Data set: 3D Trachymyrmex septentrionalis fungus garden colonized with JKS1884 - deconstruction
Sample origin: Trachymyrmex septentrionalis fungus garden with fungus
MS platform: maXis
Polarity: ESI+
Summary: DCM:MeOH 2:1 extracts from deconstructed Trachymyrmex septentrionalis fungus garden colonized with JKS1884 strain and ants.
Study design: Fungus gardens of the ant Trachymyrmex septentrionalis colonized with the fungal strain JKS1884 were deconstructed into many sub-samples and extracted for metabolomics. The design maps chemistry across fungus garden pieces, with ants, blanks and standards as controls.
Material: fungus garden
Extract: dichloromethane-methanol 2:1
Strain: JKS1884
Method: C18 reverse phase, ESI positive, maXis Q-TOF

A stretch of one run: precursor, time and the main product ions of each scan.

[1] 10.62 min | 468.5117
strong (>30%): 356.3867 340.3949 338.3743 272.2963 300.3225 339.3781
medium (5-30%): 468.5085 357.3919 296.2980 280.3020 341.3977 273.2958 282.3191 254.2755 298.3148 296.3324 366.4140 324.3730

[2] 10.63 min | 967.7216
strong (>30%): 879.6313 967.7205 880.6332 600.3987 485.3560 613.4069 489.2802 725.4930
medium (5-30%): 573.3793 335.2198 949.7155 795.5775 449.2489 708.4940 557.3757 401.2651 353.1585 560.3693

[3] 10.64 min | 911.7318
strong (>30%): 911.7271 781.5921 656.4988 782.5969 893.7161
medium (5-30%): 461.3689 741.5950 740.6027 669.5073 739.5842 757.5960 894.7205 597.4969 658.5111 337.2299 769.5898 319.2255 783.6083

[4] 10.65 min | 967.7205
strong (>30%): 879.6323 837.5845 967.7183 749.4980 838.5916 880.6338 685.4634 819.5776 750.4992 613.4082 897.6948
medium (5-30%): 600.3975 820.5809 686.4684 653.4744 861.6191 335.2173 449.2516

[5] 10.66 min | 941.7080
strong (>30%): 853.6169 854.6201 765.5290 835.6067 766.5289 836.6102 701.4954
medium (5-30%): 941.7020 629.4758 855.6319 335.2161 713.4969 684.4902 702.5004 753.5369 541.3876 924.7009 923.6976

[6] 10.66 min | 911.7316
strong (>30%): 781.5974 911.7416 782.5907 656.4920
medium (5-30%): 740.5951 783.6085 757.5991 597.4894 785.6291 461.3607 893.7248 337.2325 655.4869 657.4993 449.2834 669.5098 741.5974 894.7187

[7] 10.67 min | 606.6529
strong (>30%): 606.6538
medium (5-30%): 296.3286 328.3563 604.6709
weak (<5%): 323.3353 267.2714 352.3932 282.3083 324.3384 284.3298 298.3111 352.3534 327.3416 211.0943 338.3785 340.3870 604.6166 322.3351

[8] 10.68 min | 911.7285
strong (>30%): 781.5964 911.7224 782.5990 656.4985 740.5894 461.3615
medium (5-30%): 785.6243 739.5842 893.7271 319.2264 658.5126 337.2317 783.6155 599.4863 589.4424 109.1032 894.7296 683.5129

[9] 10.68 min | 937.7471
strong (>30%): 853.6146 765.5300 835.6079 701.4955
medium (5-30%): 335.2174 923.7010 854.6187 713.4939 740.5917 629.4773 937.7440 461.3603 836.6078 807.6112 541.3939 683.4846 753.5183 611.4706

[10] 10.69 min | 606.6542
strong (>30%): 606.6553
medium (5-30%): 352.3891 328.3574 282.3202 211.0987 323.3295 604.6772
weak (<5%): 370.3601 354.3712 296.3441 520.5766 284.3300 204.1080 338.3698 178.9894 356.3889 296.3258 353.3940

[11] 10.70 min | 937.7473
strong (>30%): 853.6174 835.6052 701.4968 765.5275
medium (5-30%): 740.5931 854.6256 335.2176 713.4901 671.4856 741.5256 461.3587 683.4917 684.4941 724.5256 629.4766 923.7013 836.6086 449.2875

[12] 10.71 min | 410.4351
strong (>30%): 410.4329
medium (5-30%): 392.4241 340.3559
weak (<5%): 338.3819 354.3770 112.1188 368.3809 350.3695 408.4132 215.1682 111.1074 322.3409 353.3704 355.3720 214.1153 311.3616

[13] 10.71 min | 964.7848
strong (>30%): 879.6313 725.4950 791.5487 839.5986 861.6208 727.5114 880.6320 685.4662
medium (5-30%): 726.4965 837.5792 667.4642 525.3585 335.2208 317.2083 339.1883 655.4902 862.6385 247.1303

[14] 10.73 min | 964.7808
strong (>30%): 879.6348 725.4958 727.5108 880.6371 861.6248 839.6047 791.5402
medium (5-30%): 655.4867 766.6096 767.5446 949.7104 335.2173 862.6235 739.5113 685.4583 709.5020 750.5411 567.3962

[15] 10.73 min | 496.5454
strong (>30%): 300.3240 494.5684
medium (5-30%): 301.3301 282.3143 284.3356 270.3193
weak (<5%): 283.3255 356.3855 114.1255 339.3798 356.3524 170.1862 254.2865 243.2482 171.1920 239.2191 408.4103

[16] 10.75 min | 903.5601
strong (>30%): 661.2969 575.2607 662.3025 576.2651
medium (5-30%): 903.5575 515.2429 871.5461 516.2397 663.2981 593.2761 547.2609 662.2366 520.2494 660.2898 869.5754 519.2498 473.2352
weak (<5%): 577.2667

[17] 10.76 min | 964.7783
strong (>30%): 879.6301 709.4680 839.5989 767.5391 615.4202 750.5403 335.2167 655.4890 727.5081 487.3720 880.6352 837.6111 819.6075 575.3875 473.3564 838.6272 749.5297
medium (5-30%): 475.2999

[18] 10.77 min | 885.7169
strong (>30%): 797.6259 798.6232 867.7050 885.7042 461.3586
medium (5-30%): 317.2080 335.2118 868.7220 449.2857 240.0559 629.4861 573.4884 574.4877 462.3596 799.6278 715.5880 491.3300 745.5934

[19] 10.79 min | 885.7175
strong (>30%): 797.6220 798.6299 885.7159
medium (5-30%): 867.6927 461.3653 645.5021 335.2170 868.7214 436.2899 573.4721 377.2624 247.1296 449.2853 551.4963 630.4922 799.6337 827.5458 701.5637

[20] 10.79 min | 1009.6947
strong (>30%): 301.2101 229.0799 339.1849 375.2482 813.5840 341.2100 357.2007
medium (5-30%): 340.1949 853.6223 725.4954 669.4745 795.5856 327.2254 269.1168 317.2086 630.4752 257.1121 796.5772

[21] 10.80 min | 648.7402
strong (>30%): 648.7352
medium (5-30%): 646.7270 282.3119 191.1041 340.3998
weak (<5%): 112.0844 310.3398 328.3685 326.3689 356.3878 209.1011 646.6415 326.3917 324.3632 234.1391 281.1413 633.6047

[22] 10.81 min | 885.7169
strong (>30%): 797.6250 798.6302 885.7160
medium (5-30%): 461.3586 868.7072 335.2167 317.2102 867.7060 799.6257 767.5938 757.5964 449.2852 151.1143 247.1389 541.3924 828.5405 533.3928 645.4986

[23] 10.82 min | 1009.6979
strong (>30%): 339.1889 229.0816 301.2118 357.1978 813.5889 375.2457
medium (5-30%): 217.0816 814.5808 941.7065 661.4670 725.4835 726.5061 341.2112 629.4633 391.2414 392.2488 669.4678 519.3664

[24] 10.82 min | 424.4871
strong (>30%): 424.4860
weak (<5%): 156.1383 422.4666 284.3358 340.3899 338.3787 393.3874 200.2364 272.2893 144.1753 254.2884 281.2993 270.3251 377.3161 105.0683 282.1988

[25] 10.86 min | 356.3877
strong (>30%): 354.4101
medium (5-30%): 300.3253 310.3420
weak (<5%): 286.3073 311.3420 354.3350 133.1022 186.1831 198.2173 296.1496 303.3568 226.2354 160.1809

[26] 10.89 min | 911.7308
strong (>30%): 823.6456 911.7360 781.5945 824.6475 893.7211
medium (5-30%): 785.6287 894.7204 335.2207 461.3548 771.6071 782.5994 599.5015 317.2106 487.3718 658.5076 825.6562 742.6062 741.6005

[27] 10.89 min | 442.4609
strong (>30%): 340.3925 338.3784 356.3871
medium (5-30%): 300.3225 424.4539 339.3772 341.3922 425.4554 440.4780 357.3981 282.3167 324.3660 268.2980 98.1001 253.1189 439.4980 221.1198 301.3249

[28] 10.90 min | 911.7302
strong (>30%): 823.6426 911.7347 824.6446 893.7251 785.6252
medium (5-30%): 781.5994 894.7134 782.5939 461.3605 782.6293 335.2190 317.2111 741.6025 783.6108 599.5040 487.3733 658.5131 825.6472

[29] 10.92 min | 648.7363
strong (>30%): 648.7355
medium (5-30%): 646.7279 340.3997
weak (<5%): 249.1198 250.1165 341.4020 282.3318 284.2902 328.3546 326.3455 646.6068 254.2511 251.2410 298.3401 143.1644 356.3813 348.3788 286.2997

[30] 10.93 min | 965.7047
strong (>30%): 711.4813 805.5944 839.6011 965.7072 712.4844 806.5986 840.6039
medium (5-30%): 819.6132 820.6151 803.6188 527.3705 821.6026 727.5118 333.2044 931.6941 713.4854 621.4933 807.6232

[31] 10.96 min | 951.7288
strong (>30%): 951.7183 863.6354 821.5975 864.6382 949.6973 933.7117 822.6088
medium (5-30%): 934.7191 861.6082 697.5057 949.7455 696.4953 585.3816 862.6259 321.2375 781.5847 782.5875 653.4700

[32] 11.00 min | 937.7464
strong (>30%): 807.6124 849.6619 937.7513 850.6614 919.7374 808.6205
medium (5-30%): 487.3792 920.7464 335.2206 655.4954 809.6160 697.5283 768.6172 525.3514 527.3677 811.6326 851.6545 599.4207

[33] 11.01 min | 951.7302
strong (>30%): 951.7252 863.6326 821.5979 933.7169 949.7134 864.6405 822.6006
medium (5-30%): 823.6048 934.7416 861.6268 696.4939 335.2149 781.5930 711.5150 638.4849 862.6368 867.6490 715.5143

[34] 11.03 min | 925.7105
strong (>30%): 837.6181 925.7111 838.6228 907.6926 908.7059 796.6180 613.4788
medium (5-30%): 672.4941 685.4933 461.3609 797.6167 629.4706 785.5956 669.4694 795.6023 755.5750 756.5842 335.2237

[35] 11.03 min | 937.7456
strong (>30%): 807.6125 937.7463 808.6148 849.6583 850.6603
medium (5-30%): 919.7369 920.7500 809.6219 335.2216 851.6676 921.7323 811.6487 487.3689 684.5271 525.3527 317.2067 655.4771 697.5327

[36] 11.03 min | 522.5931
strong (>30%): 522.5936
medium (5-30%): 520.5799 270.3126
weak (<5%): 296.3277 268.2989 300.3222 356.3937 270.2719 180.1309 187.0442 159.0183 271.3244 338.3707 282.3229 282.3035 519.3160 341.3903 157.0320

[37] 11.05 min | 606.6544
strong (>30%): 606.6559
medium (5-30%): 328.3539 296.3340
weak (<5%): 604.6762 590.6575 267.2679 282.3095 323.3279 352.3962 604.6433 300.3231 338.3828 370.3700 244.2617 269.3019 603.4040 311.3449 326.3724

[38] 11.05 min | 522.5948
strong (>30%): 522.5950
medium (5-30%): 520.5792 270.3144
weak (<5%): 268.3002 256.3013 284.3390 356.3897 285.3369 300.3333 297.3361 282.2975 296.3315 481.3034 476.2735 95.0784 272.2769 378.4117 271.3294

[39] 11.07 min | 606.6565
strong (>30%): 606.6567
medium (5-30%): 328.3578 267.2719 296.3332 282.3156
weak (<5%): 604.6741 284.3340 352.3891 270.3183 604.6352 356.3899 323.3365 324.3333 354.3818 189.0155 590.6444 139.1117 110.1049

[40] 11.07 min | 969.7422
strong (>30%): 969.7397 881.6470 573.3835 181.0478
medium (5-30%): 766.6110 839.6366 840.6031 240.0621 574.3769 485.3613 337.2354 685.4595 281.1362 501.3564 601.4112 365.2333 560.3709 839.6161

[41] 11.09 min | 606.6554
strong (>30%): 606.6555
medium (5-30%): 323.3328 352.3966 328.3554
weak (<5%): 604.6760 296.3306 284.3318 604.6219 267.2730 590.6519 340.3979 267.2605 341.3955 268.2702 356.3864 300.3170 354.3643 370.3674

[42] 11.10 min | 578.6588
strong (>30%): 578.6543 300.3266
medium (5-30%): 270.3163 324.3664 326.3808 576.6437 301.3332 284.3280 282.3144 296.3358 338.3777 352.3922
weak (<5%): 267.2756 323.3313 293.0166 225.1264 109.0956 377.3957

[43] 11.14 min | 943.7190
strong (>30%): 855.6313 943.7256 856.6304
medium (5-30%): 701.4855 683.4835 461.3569 181.0493 684.4956 811.6360 377.2599 253.0637 925.7154 629.4705 809.6235 533.3807 335.2173 729.5205 600.3842

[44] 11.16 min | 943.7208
strong (>30%): 855.6296 856.6307 943.7206 461.3599
medium (5-30%): 701.4918 377.2655 683.4832 857.6437 684.4904 742.6061 925.7120 240.0604 771.5739 449.2833 533.3804 335.2189 353.1552 253.0684

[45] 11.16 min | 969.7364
strong (>30%): 969.7364 839.5993 881.6541 685.4677 840.6038 882.6597 667.4522
medium (5-30%): 686.4670 727.5166 525.3507 697.4811 821.5845 766.6066 951.7133 841.6102 669.4558 728.5142 337.2302

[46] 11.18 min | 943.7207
strong (>30%): 855.6296 856.6337 943.7206 461.3585 701.4944
medium (5-30%): 377.2650 449.2863 683.4839 925.7125 181.0483 684.4904 240.0603 549.3753 857.6414 505.3484 600.3979 771.5760 742.6088

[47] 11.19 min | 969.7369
strong (>30%): 881.6464 969.7341 882.6531 487.3740
medium (5-30%): 883.6603 727.5046 839.6024 709.5031 710.5059 768.6364 952.7405 685.4653 562.3905 728.5067 181.0466 798.5942 335.2209 403.2827

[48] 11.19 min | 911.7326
strong (>30%): 823.6400 911.7246 824.6440 783.6135 893.7188 782.6328 335.2190 599.4984 895.7289
medium (5-30%): 781.6179 629.4814 894.7200 658.5053 671.5242 784.6176 317.2053 771.6119 825.6345

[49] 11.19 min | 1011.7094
strong (>30%): 301.2110 341.2064 943.7213 855.6296 375.2509 671.4865 339.1889
medium (5-30%): 217.0804 377.2594 945.7312 269.1088 631.4883 461.3570 391.2454 228.1087 944.7205 520.3665 251.1303

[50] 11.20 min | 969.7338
strong (>30%): 881.6473 969.7340 882.6526 727.5131 487.3742
medium (5-30%): 575.3878 709.4858 403.2800 615.4203 839.5958 863.6292 951.7171 768.6252 559.3878 562.3771 181.0463 883.6472 710.5046

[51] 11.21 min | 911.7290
strong (>30%): 823.6357 911.7240 893.7206 335.2180 783.6059 824.6418
medium (5-30%): 894.7239 658.5104 784.6113 782.6177 895.7286 825.6387 317.2102 461.3563 781.6025 795.6332 742.6043 599.4896

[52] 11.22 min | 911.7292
strong (>30%): 823.6395 911.7300 824.6462 783.6046 893.7119 335.2151 599.4933
medium (5-30%): 671.5234 894.7230 784.6131 782.6235 771.6064 449.2956 655.4862 461.3582 742.6053 741.6008 785.6177

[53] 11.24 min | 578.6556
strong (>30%): 578.6511 300.3224
medium (5-30%): 301.3268 270.3147 282.3095 324.3596 326.3754 300.2893 341.3978 576.6437 562.6264 267.2766 339.3723 352.3836 295.3001 338.3764 268.2986 357.3813

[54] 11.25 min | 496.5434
strong (>30%): 300.3253
medium (5-30%): 301.3270 494.5642 282.3158
weak (<5%): 302.3294 496.5470 284.3330 283.3187 201.8678

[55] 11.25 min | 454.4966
strong (>30%): 452.5191
medium (5-30%): 284.3308 300.3180 282.3179 338.3785 452.4836 265.0984 233.0657 296.3320 340.3530 254.2706 200.2309 356.3903
weak (<5%): 267.0940

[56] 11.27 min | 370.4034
strong (>30%): 282.3145 300.3242 368.4220
medium (5-30%): 283.3199 284.3377 301.3300 268.2977 272.3043 254.2910 300.2758
weak (<5%): 184.2055 272.2624 240.2720 368.3401 212.2456 185.0353

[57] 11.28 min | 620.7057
strong (>30%): 620.7067
medium (5-30%): 300.3240
weak (<5%): 618.6798 393.9668 540.0288 558.0071 539.9889 282.3167 604.6321 301.3239 250.9521 477.9879 313.3630 341.4029 284.3330 356.3911 296.3357 476.0175

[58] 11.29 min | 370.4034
strong (>30%): 282.3149 300.3242
medium (5-30%): 283.3197 301.3329 284.3278 370.4064 368.4202 268.3001 254.2872 212.2341
weak (<5%): 184.2057 156.1818 170.1908 302.3297 198.2204 240.2714 368.3783 226.2551

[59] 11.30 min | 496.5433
strong (>30%): 300.3240
medium (5-30%): 301.3294 494.5604 282.3177
weak (<5%): 302.3328 283.3177 239.2350 284.3343 496.5456 494.2378 268.2970 111.0989 132.1411

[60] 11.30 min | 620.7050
strong (>30%): 620.7057
medium (5-30%): 300.3285
weak (<5%): 301.3314 540.0062 618.6969 300.2930 477.9978 475.9741 340.3856 285.3340 284.3275 291.1571 558.0163 311.2867 415.9938 331.9352 391.2283 618.6221
